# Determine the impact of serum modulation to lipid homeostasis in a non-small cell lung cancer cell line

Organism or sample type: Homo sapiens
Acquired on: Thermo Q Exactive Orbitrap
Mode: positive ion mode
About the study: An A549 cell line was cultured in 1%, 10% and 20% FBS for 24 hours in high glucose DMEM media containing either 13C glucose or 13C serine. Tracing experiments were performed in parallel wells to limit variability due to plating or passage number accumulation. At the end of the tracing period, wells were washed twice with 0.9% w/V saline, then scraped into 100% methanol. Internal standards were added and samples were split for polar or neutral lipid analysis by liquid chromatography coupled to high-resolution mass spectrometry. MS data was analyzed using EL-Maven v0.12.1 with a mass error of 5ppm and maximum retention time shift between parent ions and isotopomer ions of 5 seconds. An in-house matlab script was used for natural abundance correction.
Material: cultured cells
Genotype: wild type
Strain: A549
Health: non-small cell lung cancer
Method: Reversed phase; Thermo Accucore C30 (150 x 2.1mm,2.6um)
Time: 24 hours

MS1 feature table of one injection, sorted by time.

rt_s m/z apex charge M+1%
1258 853.735 1.3e5 - -
1258 906.673 1.3e5 - -
1259 776.653 2.3e5 - -
1259 903.733 1.8e5 1 42
1259 849.722 1.7e5 - -
1259 744.591 1.2e5 1 60
1259 664.681 1.1e5 - -
1259 526.501 5.1e5 1 34
1259 534.544 2.3e5 - -
1259 343.295 1.6e5 - -
1259 348.201 1.4e5 - -
1260 802.634 2.7e5 1 70
1260 778.801 2.2e5 1 69
1260 637.624 1.9e5 - -
1260 477.464 1.3e5 - -
1260 814.713 1.2e5 - -
1260 638.627 1.5e5 - -
1260 248.059 1.3e5 - -
1261 533.540 6.5e5 - -
1261 624.629 1.3e5 1 49
1262 768.671 3.5e5 1 57
1262 822.673 3.2e5 - -
1262 657.585 2.6e5 - -
1265 823.678 1.8e5 - -
1265 749.793 1.3e5 - -
1266 1026.290 2.4e5 2 200
1267 748.790 2.7e5 - -
1267 670.653 2.0e5 1 49
1267 680.687 1.8e5 - -
1267 688.621 1.2e5 1 53
1268 666.640 3.6e5 1 43
1268 678.680 1.6e5 1 44
1268 551.483 1.2e5 - -
1268 618.618 1.1e5 - -
1268 682.693 1.1e5 - -
1269 556.530 6.7e5 1 38
1269 636.629 2.5e5 1 47
1269 561.486 1.6e5 1 41
1269 621.628 1.3e5 1 58
1269 674.666 1.2e5 - -
1269 283.263 2.0e5 - -
1270 1142.365 1.5e5 1 97
1272 812.698 5.0e5 1 35
1272 817.654 2.6e5 1 51
1272 355.368 1.2e5 - -
1273 862.743 1.2e5 1 67
1275 517.509 2.5e5 - -
1275 856.722 1.9e5 - -
1275 1063.801 5.1e5 2 131
1275 1063.300 2.3e5 - -
1277 689.568 1.1e5 1 57
1277 684.613 7.6e5 1 41
1277 647.558 5.8e5 1 35
1277 575.550 1.4e5 - -
1278 607.566 4.9e5 1 32
1278 341.305 2.7e5 1 20
1278 587.584 1.8e5 - -
1278 572.523 1.6e5 - -
1279 673.635 2.0e5 - -
1279 671.628 1.3e5 1 43
1279 657.653 1.2e5 - -
1279 615.643 1.3e5 - -
1280 594.602 3.1e5 1 40
1280 596.609 2.4e5 1 44
1280 620.598 2.1e5 - -
1280 616.585 1.4e5 1 54
1280 603.604 1.3e5 - -
1280 602.629 1.2e5 - -
1280 588.583 1.2e5 1 56
1280 655.646 1.2e5 - -
1280 598.616 3.0e5 1 30
1280 586.576 3.0e5 - -
1280 618.591 1.7e5 - -
1280 608.558 1.6e5 - -
1280 619.596 1.6e5 - -
1280 316.284 1.6e5 - -
1280 622.605 1.5e5 - -
1280 613.636 1.4e5 - -
1281 592.597 1.2e5 - -
1283 830.720 2.4e5 - -
1283 1100.312 2.3e5 2 182
1283 1216.385 1.2e5 1 113
1284 831.723 2.1e5 1 39
1284 829.716 4.7e5 - -
1284 523.490 1.8e5 - -
1286 830.664 4.1e5 1 58
1286 834.676 2.0e5 1 69
1287 638.653 2.6e5 1 45
1287 648.687 2.3e5 1 49
1287 678.738 1.4e5 - -
1287 692.693 1.2e5 - -
1287 654.658 1.1e6 1 39
1287 662.685 9.4e5 1 43
1287 666.698 7.9e5 1 36
1287 660.678 7.1e5 1 54
1287 632.634 7.0e5 1 38
1287 658.671 5.9e5 1 50
1287 672.626 5.3e5 1 43
1287 670.711 3.3e5 1 43
1287 636.646 3.2e5 1 40
